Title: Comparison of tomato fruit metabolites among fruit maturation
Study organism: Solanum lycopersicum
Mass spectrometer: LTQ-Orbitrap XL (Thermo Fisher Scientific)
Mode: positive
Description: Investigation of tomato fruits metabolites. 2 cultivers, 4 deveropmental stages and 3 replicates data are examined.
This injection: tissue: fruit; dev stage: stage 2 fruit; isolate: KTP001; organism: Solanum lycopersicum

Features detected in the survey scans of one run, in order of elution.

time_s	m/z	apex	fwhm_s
199	327.079	5.1e4	17
203	141.091	8.1e4	187
203	171.102	8.0e4	184
205	199.194	6.4e4	21
206	327.088	5.7e4	26
206	578.544	3.2e4	21
208	187.097	8.3e4	138
210	111.117	3.2e4	153
212	129.127	5.3e4	198
212	158.118	4.6e4	26
213	197.117	4.3e4	118
215	125.986	1.3e5	181
215	359.104	7.2e4	24
215	221.121	5.7e4	24
215	204.123	4.9e4	109
215	327.096	3.9e4	14
215	111.044	3.8e4	149
218	169.086	1.6e5	265
218	578.610	3.5e4	27
220	177.034	6.3e4	174
220	137.096	4.0e4	181
220	578.314	3.2e4	16
222	141.959	1.6e5	315
224	578.514	3.1e4	22
226	584.219	6.4e4	18
226	578.523	4.7e4	16
227	199.197	6.2e4	23
227	179.070	3.4e4	176
229	578.449	3.2e4	22
233	311.124	4.2e4	16
235	199.198	6.1e4	17
237	578.722	3.9e4	11
242	327.090	5.0e4	24
242	578.493	4.5e4	17
242	578.420	4.0e4	28
244	199.201	6.6e4	15
244	280.049	3.9e4	17
244	578.477	3.3e4	11
246	578.396	3.8e4	10
246	235.185	3.7e4	10
246	288.180	3.2e4	166
250	121.122	2.2e5	62
252	199.200	6.3e4	11
252	578.666	3.9e4	8
254	134.987	6.2e4	154
254	578.827	4.5e4	9
257	113.132	1.1e5	365
261	199.199	6.1e4	15
269	327.095	5.1e4	8
274	578.638	4.3e4	19
278	239.139	9.3e4	19
278	327.052	4.6e4	9
278	125.096	3.3e4	282
282	248.149	1.5e5	30
282	232.154	4.8e4	179
282	318.155	3.8e4	23
284	199.201	6.5e4	21
284	173.081	3.3e4	23
286	436.342	6.3e4	150
286	480.171	5.7e4	15
288	199.203	6.4e4	13
288	578.541	4.4e4	9
288	243.123	4.1e4	175
288	274.165	3.5e4	21
289	327.062	5.5e4	21
289	262.128	5.0e4	23
291	135.102	9.1e4	19
291	469.145	6.5e4	19
291	327.046	5.2e4	9
293	631.198	1.8e5	15
297	391.284	1.9e5	1479
297	199.200	6.3e4	8
301	204.087	1.7e5	26
301	578.553	5.2e4	19
301	578.517	3.9e4	17
301	327.074	3.5e4	10
303	199.196	5.7e4	19
303	327.086	5.1e4	13
303	236.059	4.2e4	23
303	578.584	3.4e4	28
306	158.081	5.6e4	26
306	186.076	3.8e4	28
306	360.132	3.1e4	11
308	327.068	5.6e4	11
312	193.134	2.3e5	17
312	332.134	1.2e5	26
312	199.180	5.7e4	45
312	327.061	5.5e4	15
312	578.432	4.1e4	13
312	578.481	3.2e4	54
314	176.107	3.2e4	13
319	199.201	6.1e4	28
319	235.184	3.8e4	39
319	133.086	3.8e4	22
321	127.039	2.5e5	18
321	121.122	1.9e5	216
321	578.507	3.3e4	20
326	327.041	3.8e4	10
328	312.130	9.0e4	15
328	578.299	4.0e4	10
328	199.096	3.5e4	33
330	327.047	4.2e4	19
332	281.149	3.7e4	16
333	217.107	3.3e4	28
336	298.176	7.1e4	15
336	142.097	3.3e4	15
337	235.185	3.3e4	38
338	327.054	5.9e4	13
338	370.171	4.5e4	18
338	384.115	3.7e4	16
338	266.186	3.1e4	21
340	578.819	3.8e4	11
340	578.682	3.6e4	9
340	578.803	3.1e4	16
341	578.791	3.5e4	18
342	199.199	6.2e4	14
342	132.081	3.8e4	17
345	206.094	1.1e5	16
345	159.092	7.8e4	20
345	305.022	5.1e4	23
345	188.062	5.0e4	17
345	578.777	3.9e4	12
345	463.106	3.4e4	17
345	227.079	3.1e4	19
347	189.068	6.1e4	17
347	144.081	5.3e4	19
348	199.201	7.0e4	21
348	199.195	4.0e4	14
348	118.065	3.9e4	16
348	190.085	3.2e4	41
350	190.057	4.5e4	39
350	190.045	4.0e4	39
350	190.037	3.3e4	50
350	578.660	3.2e4	13
351	145.050	2.4e5	10
351	205.102	1.5e5	8
351	199.203	6.9e4	6
351	578.524	5.3e4	12
351	578.462	4.6e4	15
351	190.064	4.6e4	39
351	205.081	3.9e4	15
351	578.488	3.3e4	10
351	205.113	3.3e4	18
351	188.056	3.2e4	16
351	578.429	3.1e4	10
352	188.075	1.5e5	8
352	205.105	8.1e4	17
352	188.078	7.8e4	17
352	289.050	6.0e4	14
352	327.048	6.0e4	36
352	578.545	3.4e4	18
352	190.041	3.3e4	54
352	190.081	3.2e4	43
353	327.040	6.0e4	15
356	578.555	3.5e4	15
359	327.063	5.5e4	14
360	145.050	2.3e5	21
360	102.128	3.4e4	36
362	207.149	2.0e5	18
364	204.159	4.3e4	18
364	230.033	3.6e4	16
364	384.059	3.2e4	19
367	199.200	6.5e4	54
367	578.578	4.3e4	24
367	578.565	3.3e4	14
371	235.185	4.0e4	33
371	180.102	3.2e4	19
373	251.139	2.3e5	18
373	327.043	4.6e4	11
373	218.102	4.2e4	22
377	326.144	4.2e4	20
379	148.141	8.2e4	18
379	346.132	6.0e4	22
379	222.160	3.9e4	13
379	267.170	3.2e4	18
380	156.654	1.0e5	17
380	204.123	4.0e4	168
382	127.039	2.2e5	76
382	165.167	7.6e4	13
382	329.327	6.1e4	15
384	293.150	3.4e4	17
388	327.086	3.4e4	11
391	577.977	3.6e4	9
393	243.123	7.6e4	47
393	199.204	4.8e4	11
395	248.186	6.3e4	16
395	232.154	4.5e4	269
396	145.050	2.2e5	36
398	327.074	5.9e4	8
398	631.198	4.5e4	27
398	199.197	3.7e4	6
398	190.063	3.6e4	29
400	417.242	6.8e4	29
400	578.450	3.7e4	16
401	578.308	3.3e4	18
401	190.068	3.3e4	83
402	144.077	5.9e4	9
402	327.058	5.8e4	17
402	190.061	3.2e4	54
404	578.282	3.5e4	26
407	565.276	4.2e4	17
407	578.363	3.9e4	8
407	578.399	3.3e4	27
408	405.175	6.5e4	27
408	578.345	3.3e4	14
408	190.057	3.2e4	62
410	234.134	4.7e4	12
410	578.413	4.0e4	23
412	225.112	1.1e5	29
412	207.102	1.1e5	25
413	318.155	5.4e4	18
416	145.050	2.1e5	30
416	136.062	6.4e4	12
416	173.081	3.3e4	19
418	199.199	5.9e4	32
418	327.069	5.1e4	19
418	578.435	3.6e4	20
418	578.317	3.2e4	20
422	340.160	4.4e4	19
424	578.333	3.2e4	43
426	578.250	3.5e4	29
427	578.266	3.4e4	25
429	325.092	8.4e4	20
429	327.059	4.1e4	12
431	327.042	4.7e4	11
433	578.138	3.4e4	14
434	182.985	7.4e4	263
438	292.212	7.6e4	16
442	327.052	5.3e4	34
443	578.613	4.6e4	9
449	346.132	1.4e5	25
449	181.050	5.9e4	20
449	343.102	3.9e4	23
451	327.064	5.5e4	18
451	278.106	4.3e4	13
452	217.155	2.0e5	14
452	578.254	3.4e4	21
454	237.187	3.2e4	23
456	295.129	1.5e5	16
456	578.327	5.0e4	9
458	631.198	2.0e5	14
458	327.075	4.1e4	9
458	578.293	3.8e4	28
459	145.050	2.3e5	189
459	469.145	8.6e4	14
459	199.200	6.8e4	47
459	578.337	3.9e4	18
459	235.184	3.9e4	16
459	578.491	3.2e4	14
461	578.305	3.3e4	16
465	130.526	3.9e4	31
468	578.607	4.8e4	11
468	149.074	3.7e4	14
472	282.155	1.0e5	15
472	265.128	4.4e4	27
472	279.137	3.5e4	18
474	199.180	6.6e4	81
474	262.165	4.2e4	153
476	405.175	7.3e4	28
476	327.107	4.4e4	17
476	196.091	4.0e4	81
478	235.144	1.8e5	15
478	292.212	1.6e5	28
478	165.055	1.1e5	18
478	147.044	6.6e4	13
478	392.288	5.7e4	263
478	238.071	5.4e4	83
478	323.160	4.1e4	15
479	362.144	1.0e5	15
479	436.342	5.8e4	205
485	578.479	4.0e4	22
485	578.456	3.5e4	22
487	295.139	5.4e4	11
487	517.155	5.2e4	11
487	312.165	5.0e4	15
489	327.064	5.1e4	26
489	427.055	3.6e4	17
491	181.050	1.4e5	15
491	163.039	8.5e4	15
492	266.162	2.3e5	13
492	343.102	9.3e4	17
492	327.055	4.8e4	28
492	257.649	4.2e4	11
494	531.318	8.4e4	15
500	199.180	7.3e4	110
500	199.200	5.7e4	32
502	325.092	8.3e4	19
502	235.177	4.4e4	11
502	235.184	3.6e4	21
504	362.144	1.2e5	17
504	503.146	4.6e4	19
506	327.059	4.6e4	12
506	578.352	3.6e4	22
508	117.091	6.1e4	15
508	271.118	4.4e4	17
508	325.113	3.6e4	21
510	342.176	1.8e5	13
510	325.149	1.6e5	11
510	163.097	1.5e5	13
510	207.102	1.3e5	17
510	405.175	1.2e5	17
510	387.165	8.0e4	19
510	422.202	5.2e4	19
510	127.075	3.2e4	19
512	225.112	1.7e5	17
513	327.066	5.2e4	18
513	578.388	3.4e4	26
513	475.192	3.4e4	15
517	578.063	3.3e4	16
519	223.133	3.2e4	16
521	460.265	6.2e4	14
521	490.265	4.4e4	17
522	335.134	9.6e4	16
522	179.070	3.2e4	36
524	247.133	5.0e4	15
524	365.063	3.6e4	16
524	467.189	3.4e4	13
526	578.225	3.3e4	8
527	274.201	1.3e5	16
527	344.143	8.9e4	11
527	344.126	7.3e4	11
527	344.123	6.7e4	10
527	788.334	5.0e4	12
527	235.186	4.2e4	16
527	235.175	3.4e4	22
529	182.081	8.3e4	18
529	349.089	7.1e4	19
529	327.059	5.3e4	16
529	381.026	4.2e4	16
529	578.321	3.9e4	20
529	370.150	3.4e4	19
529	190.045	3.2e4	41
531	309.097	2.0e5	16
531	372.165	1.0e5	18
531	578.378	4.3e4	18
531	190.062	3.9e4	47
531	670.234	3.5e4	9
531	578.474	3.5e4	6
531	578.416	3.2e4	47
532	327.107	6.3e4	14
532	183.031	5.1e4	9
532	306.118	4.0e4	17
532	148.047	3.5e4	16
535	298.212	1.1e5	12
535	360.129	1.0e5	17
535	163.075	5.4e4	17
537	578.483	3.6e4	9
538	190.054	3.5e4	56
538	190.051	3.3e4	41
539	327.038	5.3e4	6
539	294.147	4.5e4	12
539	293.160	4.2e4	8
539	293.138	4.0e4	13
541	230.118	6.7e4	12
541	293.141	4.4e4	13
543	223.133	8.4e4	16
543	585.292	7.2e4	11
544	403.196	1.2e5	13
544	293.143	6.4e4	14
544	293.157	5.7e4	14
544	352.160	5.7e4	18
544	327.058	5.3e4	12
544	193.122	4.4e4	18
544	199.192	3.9e4	17
544	241.143	3.7e4	22
544	420.223	3.4e4	17
544	155.070	3.2e4	22
546	173.081	4.3e4	18
546	327.066	4.1e4	8
549	199.199	5.8e4	8
549	578.245	3.6e4	8
551	450.197	2.2e5	14
551	167.070	3.9e4	16
551	302.123	3.7e4	15
553	325.113	9.2e4	14
553	153.127	8.2e4	26
553	285.097	6.0e4	11
554	276.180	7.0e4	15
554	255.159	5.8e4	35
554	598.234	5.7e4	13
554	171.138	4.9e4	24
556	438.233	4.6e4	13
556	307.176	4.0e4	17
558	327.047	4.3e4	13
560	442.101	3.2e4	15
562	475.192	9.5e4	17
562	199.200	4.6e4	9
564	343.102	1.2e5	15
564	327.054	3.7e4	13
564	195.123	3.4e4	72
566	181.050	2.1e5	14
566	325.092	9.6e4	22
566	163.039	9.4e4	16
566	235.184	6.0e4	25
566	360.129	4.5e4	14
566	578.293	3.7e4	13
566	257.186	3.2e4	25
568	531.171	4.1e4	11
569	413.141	9.8e4	16
569	281.099	4.8e4	16
